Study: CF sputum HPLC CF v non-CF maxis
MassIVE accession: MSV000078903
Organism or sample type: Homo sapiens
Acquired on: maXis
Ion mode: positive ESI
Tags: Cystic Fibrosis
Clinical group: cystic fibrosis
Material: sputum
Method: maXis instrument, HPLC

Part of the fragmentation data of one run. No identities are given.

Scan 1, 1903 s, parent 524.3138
SMALL (below 8%): 146.985,255.063,300.059,352.282,353.286,104.108,157.158,247.241,314.288,100.987,123.116,181.191,182.094,341.158,95.086,97.101
MEDIUM (8-33%): 155.012,265.246,106.049,164.010,240.094,340.290,363.295,98.984,120.965,185.079,459.250,478.321,383.260,364.296,313.277,463.214,302.017,385.273
LARGE (above 33% of base peak): 339.291,184.073

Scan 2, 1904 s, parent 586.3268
SMALL (below 8%): 147.985,164.990,158.962,529.354,301.984,196.095,335.260,125.001,282.282,503.224,517.434,197.084,201.132,316.280,518.125,206.057,262.081,275.017,315.292,415.232,567.281,123.112,146.959,459.690,162.955,199.138,200.137
MEDIUM (8-33%): 460.253,519.327,520.331,314.279,298.308
LARGE (above 33% of base peak): 459.249,518.325,146.982,313.271

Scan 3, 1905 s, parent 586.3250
SMALL (below 8%): 335.253,147.990,314.273,104.110,336.258,409.210,520.324,158.962,281.998,413.164,199.130,329.746,438.212,495.157,313.151,458.131,91.055,148.982,264.265,312.301,519.397,51.999,93.067,164.986,270.287,324.890,437.211,462.269
MEDIUM (8-33%): 519.324,460.251,461.255
LARGE (above 33% of base peak): 459.247,146.982,518.322,313.272

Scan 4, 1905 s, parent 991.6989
SMALL (below 8%): 519.320,510.364,326.128,258.117,61.009,520.323,586.380,185.080,185.062,226.962,459.238,499.366,586.298,792.271,478.359
MEDIUM (8-33%): 497.340,518.319,498.346
LARGE (above 33% of base peak): 496.339,184.074

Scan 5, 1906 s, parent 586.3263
SMALL (below 8%): 461.252,104.106,147.984,311.297,521.326,244.933,520.337,123.059,518.135,211.142,336.262,438.254,543.226,112.119,138.057,164.991,241.102,270.725,99.068,295.032,335.261,457.293,518.415,151.140,206.057,239.253,527.344,298.304,459.162
MEDIUM (8-33%): 313.274,460.250,519.324,314.280
LARGE (above 33% of base peak): 459.249,518.321,146.981

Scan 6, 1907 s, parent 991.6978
SMALL (below 8%): 498.341,498.383,478.318,479.331,586.293,790.289,965.622,174.216,185.100,478.515,492.877,519.343,589.306,104.108,742.164,198.093,459.247,185.075,654.310,125.002,519.302,534.292
MEDIUM (8-33%): 518.319,497.342,510.359
LARGE (above 33% of base peak): 496.342,184.074

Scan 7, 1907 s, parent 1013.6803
SMALL (below 8%): 146.987,271.130,104.110,183.147,588.274,208.025,566.888,184.066,215.150,227.207,314.271,534.308
MEDIUM (8-33%): 519.324,496.341,459.229,520.321
LARGE (above 33% of base peak): 518.321

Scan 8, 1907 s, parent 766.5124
SMALL (below 8%): 520.325,104.101,425.914,535.290,459.245,518.253,354.202,437.201,497.363,717.251,146.980,340.401,358.006,377.170,399.233,654.284,764.481,461.262,762.585,542.322,460.246
MEDIUM (8-33%): 497.332,184.071,587.310,496.351
LARGE (above 33% of base peak): 518.320,519.325

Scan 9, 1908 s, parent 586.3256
SMALL (below 8%): 314.271,520.323,206.054,144.071,393.218,335.259,519.190,313.021,437.200,164.997,176.089,336.306,283.275,438.217,459.358,529.380,257.242,166.995,184.066,200.138,315.291,327.976,458.085,120.968,182.940,199.126,226.952,239.244
MEDIUM (8-33%): 460.254,519.326,104.106,461.255
LARGE (above 33% of base peak): 459.247,146.982,518.322,313.274

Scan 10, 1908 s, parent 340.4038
LARGE (above 33% of base peak): 120.076,284.011,192.090,209.162,211.865,116.970,254.978

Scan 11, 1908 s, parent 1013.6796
SMALL (below 8%): 520.338,510.359,459.240,535.311
MEDIUM (8-33%): 519.328,496.338,430.917
LARGE (above 33% of base peak): 518.323

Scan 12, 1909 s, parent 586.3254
SMALL (below 8%): 240.094,520.333,298.314,335.258,199.139,461.261,164.996,138.059,261.929,114.979,181.081,311.292,337.203,185.079,206.074,379.963,459.362,200.130,270.278,413.913,530.361,169.085,199.169,236.929,392.848,583.496,262.080,264.271
MEDIUM (8-33%): 460.248,519.326,313.274,104.106,314.276
LARGE (above 33% of base peak): 459.250,146.982,518.321

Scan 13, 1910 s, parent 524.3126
SMALL (below 8%): 240.103,306.275,260.058,341.296,98.983,521.324,253.279,522.362,106.054,121.064,496.239,125.003,146.984,172.977,313.277,316.284,328.037,482.245,115.075,146.003,282.009,288.917,448.359,467.292,123.121,135.117
MEDIUM (8-33%): 340.294,104.105,155.009,352.290,185.077,163.145,173.023,265.251
LARGE (above 33% of base peak): 339.290,184.074

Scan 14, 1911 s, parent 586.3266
SMALL (below 8%): 226.949,147.987,529.386,319.680,584.372,106.119,152.112,107.967,264.266,338.954,126.132,240.091,257.243,365.136,438.212,438.283,135.000,164.999,200.172,253.156,399.968,297.169,335.263
MEDIUM (8-33%): 460.247,298.313,461.255,314.274,519.327,520.343,104.109
LARGE (above 33% of base peak): 459.247,518.323,146.982,313.275

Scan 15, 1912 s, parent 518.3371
SMALL (below 8%): 147.986,257.246,184.070,335.259,239.236,164.993,315.280,105.109
MEDIUM (8-33%): 314.277,104.107,460.248
LARGE (above 33% of base peak): 146.982,313.274,459.248

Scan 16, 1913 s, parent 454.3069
SMALL (below 8%): 451.207
MEDIUM (8-33%): 282.283,314.283,314.342,155.009,452.216,283.167,101.039,123.116,109.104,173.019,210.184,259.256,127.074,185.153,239.170,439.257,124.117,261.077,283.280,386.216
LARGE (above 33% of base peak): 313.273

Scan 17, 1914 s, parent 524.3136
MEDIUM (8-33%): 98.986,149.134,106.049,341.303,521.356,352.282,121.104,154.065,173.079,393.143,139.110,272.217,293.303,109.128,157.008,248.251,361.249,115.113,133.103,265.250,300.284,111.115,120.967,123.110,144.059,145.998,167.144,247.237,350.188,383.260,483.249
LARGE (above 33% of base peak): 184.075,339.290,340.293,173.022,155.009

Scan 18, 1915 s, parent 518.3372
SMALL (below 8%): 415.216,109.106,147.984,416.220,133.089,240.100,74.095,239.239,124.999,313.331,451.990,127.144,315.301,169.054,176.996,258.108,353.260,52.933,54.964,335.286,336.269,457.468,462.277,221.223,251.012,335.253,162.947
MEDIUM (8-33%): 184.073,314.276,461.250,257.245
LARGE (above 33% of base peak): 459.249,146.981,104.107,313.272,460.249

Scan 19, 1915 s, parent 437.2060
MEDIUM (8-33%): 136.085,169.051,117.069,137.133,181.092,415.163,429.195,186.917,307.192,371.244,405.166,435.266,259.098
LARGE (above 33% of base peak): 303.119

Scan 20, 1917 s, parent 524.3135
SMALL (below 8%): 95.088,123.114,307.274,162.950,179.035,301.687,167.144,198.146,120.964,125.134,163.016,195.004,473.194,465.237,508.240,109.100,111.112,196.039
MEDIUM (8-33%): 155.012,352.285,173.022,340.294,265.253,98.987,353.280,341.297,106.051,300.289,363.292,483.254,168.006,179.184,185.077,297.263
LARGE (above 33% of base peak): 339.290,184.073

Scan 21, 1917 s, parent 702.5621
SMALL (below 8%): 502.203,204.106,265.286,111.121,312.262,125.131,127.058,179.179,254.251,263.232,341.022,437.210,104.108,266.252,267.288,292.214,308.291,379.161,419.973,422.932,129.095,261.058,432.095,510.268
MEDIUM (8-33%): 340.293,184.075,226.952,364.262,438.183,279.263,341.299,265.253,280.269,561.521,362.928
LARGE (above 33% of base peak): 339.289

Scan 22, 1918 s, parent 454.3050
SMALL (below 8%): 217.097,329.930,380.304,451.209,452.240,167.074,257.243,331.167,95.088,111.119,142.939,147.117,265.280,158.966,314.285
MEDIUM (8-33%): 282.281,239.244,335.056,150.047,265.134,99.078,155.012
LARGE (above 33% of base peak): 313.274

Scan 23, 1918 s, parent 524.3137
SMALL (below 8%): 167.980,252.868,111.119,197.961,282.288,338.965,191.977,298.306,337.094,149.125,185.997,206.199,311.286,121.062,134.100,163.150,177.112,260.052,298.010
MEDIUM (8-33%): 155.011,352.283,483.242,173.019,185.079,353.290,95.084,98.981,104.108,300.287,153.131,106.051,520.813
LARGE (above 33% of base peak): 339.289,184.073,265.254,340.295

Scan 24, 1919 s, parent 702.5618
SMALL (below 8%): 195.177,227.201,236.246,264.270,280.268,341.294,361.222,135.118,152.154,237.228,247.240,249.145,321.249,432.901
MEDIUM (8-33%): 364.260,226.949,362.925,498.251,279.270,340.294,365.265,266.285,313.277,380.161,261.135,115.077,155.010,299.027,104.114,92.078,149.138,169.155,363.925,510.243
LARGE (above 33% of base peak): 339.290,184.075

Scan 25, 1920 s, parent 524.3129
SMALL (below 8%): 173.134,226.949,284.011,472.247,180.162,195.135,198.143,376.182,459.264,300.297,125.001,133.085,157.969,186.005,97.064,108.099,124.937,148.990,165.167
MEDIUM (8-33%): 352.284,173.021,155.009,341.298,106.051,104.108,522.354,483.251,353.281,242.042,164.008,91.057,107.090,121.100
LARGE (above 33% of base peak): 339.290,184.075,340.290

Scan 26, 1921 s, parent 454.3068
SMALL (below 8%): 251.208,123.114,145.101,173.023,283.201,132.995,163.150,212.971,238.915,312.895,98.985,137.133,158.965,165.163,181.017,240.248,109.099,196.100,210.166,239.233
MEDIUM (8-33%): 221.223,282.281,155.008,315.279,155.976,284.303
LARGE (above 33% of base peak): 313.274,314.278

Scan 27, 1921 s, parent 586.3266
SMALL (below 8%): 383.867,150.015,185.033,197.045,264.271,305.087,403.239,439.212,461.255,462.259
MEDIUM (8-33%): 519.331,163.100,503.242,313.270,520.330,453.179,583.296,146.981,232.139,482.232
LARGE (above 33% of base peak): 459.247,104.107,460.246,518.322

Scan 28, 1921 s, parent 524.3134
SMALL (below 8%): 252.868,265.247,264.849,376.005,95.084,119.086,135.002,151.150,247.240,109.097,149.138,128.952,185.092,211.202,364.289,398.098,521.252,111.117,209.188,270.273,131.088,307.206,402.110,465.222,158.972,163.151,197.129,212.085
MEDIUM (8-33%): 340.292,173.019,185.073,483.251,106.050,155.012
LARGE (above 33% of base peak): 339.289,184.074

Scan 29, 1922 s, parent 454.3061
SMALL (below 8%): 365.193,386.224,153.094,205.119,285.269,95.090,173.016,221.078,221.229,257.246,315.276,185.157,193.041,194.996,269.020,281.797,393.281,124.010
MEDIUM (8-33%): 282.276,314.277,109.098,155.010,239.238,283.278
LARGE (above 33% of base peak): 313.273

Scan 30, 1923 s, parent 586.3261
SMALL (below 8%): 204.103,287.237,461.253,226.955,426.214,459.364,530.352,583.444,195.035,529.367,544.181,146.986,337.106,437.201
MEDIUM (8-33%): 460.252,415.226,264.267,246.953,199.166,313.278,458.493,173.094,340.350
LARGE (above 33% of base peak): 104.108,459.251,518.320

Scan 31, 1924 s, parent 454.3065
SMALL (below 8%): 256.055,123.123,68.054,238.086,239.234,103.074,107.084,137.129,216.059,308.186,351.073,96.089,124.018,219.181,283.273,298.309,451.241,251.076
MEDIUM (8-33%): 282.281,314.277,315.280,155.014,109.102,257.249
LARGE (above 33% of base peak): 313.274

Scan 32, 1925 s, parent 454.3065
SMALL (below 8%): 315.281,109.101,286.153,111.080,316.287,142.023,173.026,226.183,183.061,190.144,259.019,140.064,106.998,150.052,159.138,184.892,185.157,421.094,133.064,345.006,283.287
MEDIUM (8-33%): 314.278,282.280,155.011,257.248
LARGE (above 33% of base peak): 313.272

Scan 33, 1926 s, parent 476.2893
SMALL (below 8%): 149.130,460.249
MEDIUM (8-33%): 195.001,120.965,434.240,146.001,176.995,415.223,335.260,314.273,167.044,339.283,164.011,339.317,253.095,436.233,315.276,47.068,109.099,137.136,178.116,195.221,353.260,225.063,255.073,277.141,306.155,459.260
LARGE (above 33% of base peak): 433.233,313.272

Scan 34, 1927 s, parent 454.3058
SMALL (below 8%): 124.010,257.244,173.024,283.300,263.124,124.121,112.121,156.017,425.262,95.085,184.074,198.053,199.163,239.235,240.235,275.260,452.220,125.101,137.134,156.080,250.188,282.318,283.269,286.317,334.194,367.202,313.935
MEDIUM (8-33%): 314.275,109.101,282.277,155.011
LARGE (above 33% of base peak): 313.274

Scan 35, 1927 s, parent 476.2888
SMALL (below 8%): 107.090,120.032,131.090,139.117,166.089,242.208,315.283,335.262,213.146,325.256,97.101,121.097,156.060,313.345,95.084,149.132,104.103,145.994,223.060,434.325,133.053,151.150,158.970,417.243
MEDIUM (8-33%): 415.222,435.234,176.994,353.275,195.003,434.241,314.276,120.966,250.169
LARGE (above 33% of base peak): 433.232,313.273,339.288

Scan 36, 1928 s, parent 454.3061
SMALL (below 8%): 155.009,121.014,249.069,265.014,163.072,167.046,117.051,142.030,319.118,151.147,183.029,315.274,412.857,98.984,187.167,216.060,156.018,215.098,258.255,328.203,433.269,452.227,323.159,239.231,257.239
MEDIUM (8-33%): 314.278,173.020,282.282,283.286
LARGE (above 33% of base peak): 313.273

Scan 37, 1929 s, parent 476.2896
SMALL (below 8%): 336.265,471.180,104.107,239.238,247.242,267.083,196.000,308.193,429.095,473.985,158.962,184.080,353.272,416.227,315.271
MEDIUM (8-33%): 415.215,120.967,109.106,195.002,314.278,434.232,119.086,339.291,352.154,335.257,308.294,307.147,459.253,121.098,403.239,182.021,280.158,135.002,354.270
LARGE (above 33% of base peak): 433.231,313.273

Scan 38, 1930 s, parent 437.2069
SMALL (below 8%): 321.153,115.081,155.076,233.164,260.095,337.108,379.029,380.331,304.133,435.177
MEDIUM (8-33%): 303.122,381.391,435.269,259.100,98.989,181.084,227.938,289.059
LARGE (above 33% of base peak): 380.389

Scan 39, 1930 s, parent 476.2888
MEDIUM (8-33%): 120.965,339.292,145.997,354.273,415.219,382.408,433.302,138.981,353.269,164.007,335.256,131.083,314.278,120.091,316.290,436.694,252.267,391.155,95.086,165.002,367.160,104.108,121.104,337.966,107.086,135.115,137.131,167.049,177.167,179.184,303.194
LARGE (above 33% of base peak): 433.232,313.274,434.234,195.003,176.991

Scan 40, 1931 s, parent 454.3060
SMALL (below 8%): 216.057,109.102,98.986,124.018,104.108,173.013,309.199,182.156,219.208,452.219,95.090,148.008,316.283,394.251,143.020,286.207,199.057,239.231,237.151,283.280,198.047
MEDIUM (8-33%): 314.278,257.248,282.279,155.008
LARGE (above 33% of base peak): 313.274
